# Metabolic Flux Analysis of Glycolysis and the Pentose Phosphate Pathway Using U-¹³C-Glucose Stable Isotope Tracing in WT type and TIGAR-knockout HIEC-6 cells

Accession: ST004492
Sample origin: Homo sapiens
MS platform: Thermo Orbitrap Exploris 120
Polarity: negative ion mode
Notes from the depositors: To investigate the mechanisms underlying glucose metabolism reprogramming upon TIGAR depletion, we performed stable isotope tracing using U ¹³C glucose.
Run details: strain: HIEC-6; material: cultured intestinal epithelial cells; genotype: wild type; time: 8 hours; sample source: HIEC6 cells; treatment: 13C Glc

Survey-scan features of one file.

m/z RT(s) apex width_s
154.947 564 2.7e5 7
94.925 564 2.2e5 7
117.929 565 1.1e6 1
118.927 565 2.8e5 5
158.939 566 9.6e5 1
141.017 566 7.2e5 1
168.989 566 7.1e5 3
114.934 566 4.7e5 2
253.217 566 1.9e5 54
119.947 567 3.2e5 7
159.939 567 2.9e5 2
146.966 567 2.3e5 5
117.929 567 1.1e6 4
114.934 567 4.9e5 4
172.958 567 2.0e5 11
137.892 567 2.1e5 6
135.895 568 5.6e5 3
255.233 568 1.2e6 60
141.017 569 8.0e5 3
163.840 569 6.1e5 2
271.940 569 2.1e5 114
114.949 569 1.8e5 2
136.892 569 1.5e6 4
119.947 569 3.1e5 1
118.927 569 3.0e5 3
73.030 569 2.1e5 6
141.017 570 7.9e5 1
195.906 570 3.1e5 4
159.939 570 3.1e5 2
146.966 570 2.5e5 2
225.025 570 2.2e5 50
85.004 570 2.0e5 20
120.032 571 1.8e5 4
120.032 574 1.7e5 2
120.032 577 1.8e5 3
120.032 586 1.8e5 9
